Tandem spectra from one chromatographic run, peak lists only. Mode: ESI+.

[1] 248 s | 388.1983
110.074  1.000, 171.149  0.874, 297.139  0.746, 386.174  0.701, 300.090  0.694, 346.675  0.622, 368.669  0.617, 318.110  0.575, 205.128  0.573, 265.053  0.570, 320.141  0.526, 289.147  0.506, 361.662  0.496, 331.674  0.494, 369.168  0.494, 183.149  0.457, 177.103  0.432, 362.162  0.420, 268.097  0.415, 188.035  0.412, 255.078  0.395, 227.109  0.388

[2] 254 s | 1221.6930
1221.693  1.000, 827.432  0.909, 828.437  0.389, 583.327  0.352, 296.198  0.336, 977.594  0.229, 849.524  0.192, 197.129  0.181, 492.320  0.165, 926.497  0.156, 829.435  0.144, 584.329  0.127, 395.268  0.118, 850.528  0.107, 1025.565  0.104, 342.184  0.103, 455.267  0.099, 229.156  0.095, 978.585  0.092, 781.467  0.088, 326.207  0.085, 169.135  0.083

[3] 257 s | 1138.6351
1138.631  1.000, 940.499  0.821, 583.313  0.592, 827.416  0.536, 781.452  0.454, 941.503  0.393, 828.420  0.359, 894.529  0.230, 584.315  0.229, 782.448  0.222, 455.258  0.186, 358.195  0.157, 486.254  0.152, 653.389  0.135, 342.178  0.134, 766.470  0.131, 895.531  0.125, 245.113  0.114, 229.151  0.109, 585.318  0.102, 360.181  0.101, 654.398  0.101

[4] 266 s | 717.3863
245.114  1.000, 409.207  0.522, 583.322  0.388, 169.134  0.385, 508.276  0.364, 381.213  0.266, 310.139  0.251, 455.264  0.203, 342.180  0.171, 292.129  0.133, 480.280  0.132, 410.210  0.124, 197.128  0.119, 246.117  0.116, 120.081  0.109, 584.326  0.099, 509.279  0.088, 607.346  0.087, 472.291  0.082, 555.329  0.077, 195.113  0.074, 217.134  0.074

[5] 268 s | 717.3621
245.106  1.000, 409.194  0.499, 169.129  0.417, 583.303  0.342, 200.135  0.281, 508.260  0.265, 381.201  0.252, 310.128  0.248, 229.147  0.238, 120.076  0.224, 342.172  0.221, 197.121  0.199, 455.251  0.195, 246.113  0.168, 555.309  0.157, 244.123  0.156, 183.144  0.144, 428.197  0.141, 296.187  0.141, 292.119  0.140, 472.271  0.137, 217.123  0.122

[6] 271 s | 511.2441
227.113  1.000, 255.107  0.689, 283.102  0.152, 130.062  0.148, 228.115  0.141, 229.149  0.123, 256.112  0.093, 110.069  0.058, 129.100  0.051, 84.043  0.048, 116.069  0.046, 136.074  0.044, 211.139  0.039, 226.114  0.038, 284.109  0.037, 120.055  0.037, 197.123  0.036, 231.114  0.033, 120.077  0.033, 268.107  0.031, 201.122  0.030, 102.057  0.029

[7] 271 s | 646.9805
428.204  1.000, 266.119  0.938, 120.079  0.797, 363.167  0.745, 229.149  0.626, 195.108  0.610, 216.095  0.560, 419.709  0.552, 331.153  0.529, 226.116  0.491, 395.221  0.479, 278.143  0.437, 110.069  0.404, 296.153  0.374, 249.091  0.346, 235.116  0.344, 183.145  0.324, 323.162  0.322, 617.316  0.313, 628.277  0.313, 212.136  0.299, 181.094  0.295

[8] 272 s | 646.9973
428.218  1.000, 120.082  0.791, 331.161  0.785, 266.125  0.574, 235.120  0.546, 363.178  0.516, 155.091  0.491, 226.120  0.490, 296.163  0.485, 229.157  0.472, 419.721  0.402, 217.132  0.365, 195.114  0.363, 616.833  0.359, 104.053  0.352, 395.236  0.348, 500.232  0.332, 323.174  0.320, 207.124  0.311, 211.146  0.310, 252.138  0.302, 259.135  0.290

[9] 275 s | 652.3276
244.129  1.000, 428.212  0.553, 419.721  0.340, 226.118  0.325, 363.177  0.278, 227.103  0.217, 235.119  0.211, 195.112  0.207, 266.124  0.204, 147.074  0.188, 296.159  0.185, 331.163  0.178, 183.151  0.168, 212.139  0.165, 245.128  0.165, 120.082  0.164, 155.092  0.160, 342.178  0.157, 169.132  0.154, 558.292  0.148, 197.132  0.148, 395.234  0.148

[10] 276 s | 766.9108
409.202  1.000, 344.175  0.887, 508.268  0.730, 583.314  0.675, 381.207  0.653, 227.099  0.500, 169.132  0.498, 310.136  0.427, 584.317  0.319, 410.206  0.284, 229.114  0.277, 199.105  0.273, 480.274  0.250, 455.258  0.248, 197.126  0.228, 342.175  0.220, 509.273  0.190, 292.123  0.181, 607.337  0.181, 345.180  0.178, 296.194  0.176, 247.129  0.158

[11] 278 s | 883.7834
344.172  1.000, 340.154  0.996, 226.114  0.911, 173.125  0.829, 453.236  0.680, 227.097  0.510, 229.149  0.495, 199.102  0.384, 345.175  0.359, 198.118  0.348, 428.201  0.348, 454.233  0.342, 425.241  0.296, 230.114  0.289, 245.106  0.284, 242.144  0.280, 183.145  0.270, 86.095  0.267, 211.140  0.267, 209.092  0.256, 342.176  0.248, 341.161  0.238

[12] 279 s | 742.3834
200.137  1.000, 229.151  0.490, 183.146  0.383, 211.142  0.353, 244.126  0.294, 195.111  0.292, 269.154  0.288, 230.111  0.239, 197.122  0.226, 245.109  0.226, 215.135  0.224, 183.110  0.218, 129.102  0.201, 393.167  0.195, 326.203  0.193, 341.183  0.182, 141.099  0.177, 201.122  0.174, 217.129  0.174, 120.083  0.173, 130.052  0.166, 583.315  0.163

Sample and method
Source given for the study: environmental samples
Acquired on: maXis
Preparation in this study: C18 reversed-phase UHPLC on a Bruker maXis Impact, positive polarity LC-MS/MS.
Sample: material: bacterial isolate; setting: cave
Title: Cave Bacteria Metabolic Profiling
